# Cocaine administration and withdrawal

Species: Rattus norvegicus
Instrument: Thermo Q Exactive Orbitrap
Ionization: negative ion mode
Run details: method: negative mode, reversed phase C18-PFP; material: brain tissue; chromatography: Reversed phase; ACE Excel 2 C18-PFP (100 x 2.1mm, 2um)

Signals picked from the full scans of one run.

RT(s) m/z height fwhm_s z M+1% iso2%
351 570.0 5.9e4 2 1 29 -
352 786.4 1.3e5 6 1 50 -
353 311.4 7.1e6 2 1 21 3
353 357.0 1.1e5 3 1 32 -
353 645.7 9.9e4 11 - - -
354 847.3 2.4e5 30 - - -
354 638.9 7.4e4 2 1 45 -
354 283.3 2.7e5 4 1 30 -
354 326.2 1.1e5 3 - - -
354 400.8 8.1e4 5 - - -
354 517.5 6.6e4 12 - - -
354 886.6 5.7e4 10 - - -
355 253.2 3.3e6 2 1 19 -
355 370.8 1.1e6 2 1 19 5
355 326.9 8.6e5 2 1 21 -
355 345.3 3.9e5 13 - - -
355 596.0 1.2e5 3 1 36 8
355 370.2 1.6e5 3 - - -
355 582.1 1.3e5 2 1 43 16
355 369.5 6.2e4 3 - - -
356 285.3 3.4e5 2 - - -
356 337.4 2.0e5 3 1 27 -
356 286.3 1.1e5 2 - - -
356 759.6 1.0e5 14 - - -
356 346.3 1.0e5 13 - - -
356 595.6 7.1e4 2 - - -
356 559.5 1.3e5 11 1 51 -
356 570.0 2.4e5 2 1 25 8
356 831.6 9.3e4 21 - - -
357 415.2 8.1e5 2 1 27 -
357 556.1 3.1e5 2 1 26 8
357 433.1 1.0e5 2 - - -
357 444.6 9.3e4 2 - - -
357 401.2 9.1e4 2 1 42 -
357 341.3 8.2e4 2 1 32 19
357 352.9 2.3e5 2 1 21 6
357 445.4 2.0e5 12 - - -
357 309.3 1.5e5 2 1 25 -
358 480.4 7.7e5 2 1 33 7
358 279.3 5.9e5 2 1 21 -
